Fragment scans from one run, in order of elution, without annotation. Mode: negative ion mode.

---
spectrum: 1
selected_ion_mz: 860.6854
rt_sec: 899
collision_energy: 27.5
ions:
  309.2802: 100
  283.2645: 35
  800.6658: 31
  168.0442: 13
  78.9596: 5
  508.3379: 4
  281.2486: 3
  799.6636: 3
  91.9779: 3
  798.6526: 2
  169.0477: 2
  170.0488: 2
  88.9669: 2
  224.0703: 2
  309.2427: 2
  337.3137: 1

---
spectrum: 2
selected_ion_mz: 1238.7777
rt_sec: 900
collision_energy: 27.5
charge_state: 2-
ions:
  1193.6428: 100
  586.1116: 78
  305.3169: 60
  178.8662: 48

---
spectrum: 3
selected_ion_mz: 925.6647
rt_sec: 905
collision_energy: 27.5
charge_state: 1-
ions:
  112.9873: 100
  797.6545: 16
  91.9760: 6
  168.0441: 2
  843.1556: 2
  818.1371: 2
  342.7191: 2
  630.9527: 2
  131.9982: 2
  176.8618: 2
  232.8880: 1

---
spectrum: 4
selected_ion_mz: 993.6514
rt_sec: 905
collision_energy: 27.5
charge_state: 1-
ions:
  112.9873: 100
  91.9755: 18
  797.6574: 16
  484.4869: 5
  678.3586: 4
  861.8295: 4
  224.8398: 4
  77.0465: 4

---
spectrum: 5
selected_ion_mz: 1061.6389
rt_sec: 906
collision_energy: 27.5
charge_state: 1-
ions:
  112.9871: 100
  91.9761: 27
  180.9740: 7
  114.8810: 6
  580.5176: 6
  124.8809: 5

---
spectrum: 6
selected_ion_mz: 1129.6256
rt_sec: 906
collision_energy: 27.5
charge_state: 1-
ions:
  112.9874: 100
  91.9745: 40
  180.9740: 17
  178.1272: 13
  641.8296: 12
  632.4016: 11
  202.0294: 10
  91.1135: 9
  342.9456: 9

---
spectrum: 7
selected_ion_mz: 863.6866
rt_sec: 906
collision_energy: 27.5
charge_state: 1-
ions:
  803.6638: 100
  168.0438: 83
  91.9727: 52
  91.9790: 32
  309.2776: 23
  782.4000: 19
  618.4713: 19
  287.9675: 18
  427.0748: 18
  474.6560: 17
  826.9271: 17
  139.0815: 17
  378.9401: 16
  82.9216: 16

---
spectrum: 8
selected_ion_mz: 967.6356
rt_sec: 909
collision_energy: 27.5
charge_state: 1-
ions:
  112.9872: 100
  771.6387: 16
  91.9757: 10
  180.9739: 3
  813.2020: 2
  402.0746: 2
  815.3878: 2
  375.2380: 2

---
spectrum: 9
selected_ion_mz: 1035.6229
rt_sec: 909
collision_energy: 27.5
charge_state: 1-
ions:
  112.9872: 100
  91.9737: 11
  180.9743: 7
  343.3580: 3
  816.6935: 3
  120.0090: 3
  383.8494: 3

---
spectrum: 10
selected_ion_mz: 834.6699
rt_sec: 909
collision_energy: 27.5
ions:
  283.2645: 100
  774.6487: 19
  168.0442: 8
  91.9754: 6
  508.3400: 4
  255.2335: 4
  311.2967: 2
  773.6432: 2
  78.9594: 2
  224.0707: 2
  283.2974: 2
  772.6480: 1
  170.0486: 1
  380.1529: 1
  532.8387: 1

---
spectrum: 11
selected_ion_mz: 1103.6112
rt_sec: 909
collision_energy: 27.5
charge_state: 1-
ions:
  112.9872: 100
  236.1063: 18
  180.9745: 18
  91.9766: 16
  248.9613: 14
  221.1548: 10
  689.6131: 5
  293.1749: 5
  446.9534: 5

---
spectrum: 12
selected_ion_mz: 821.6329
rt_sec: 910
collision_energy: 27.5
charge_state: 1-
ions:
  771.6393: 100
  168.0443: 50
  91.9767: 34
  519.6843: 15
  530.9932: 15
  167.1750: 14
  145.0235: 12
  329.0015: 12

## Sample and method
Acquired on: Thermo Q Exactive Orbitrap
Study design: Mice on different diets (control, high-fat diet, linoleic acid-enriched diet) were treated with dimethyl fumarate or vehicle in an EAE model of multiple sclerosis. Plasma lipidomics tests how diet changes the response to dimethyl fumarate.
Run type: pooled QC
This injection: material: Blood (plasma); chromatography: Reversed phase; Thermo Acclaim C30 (150 x 2.1mm,3um)
Study: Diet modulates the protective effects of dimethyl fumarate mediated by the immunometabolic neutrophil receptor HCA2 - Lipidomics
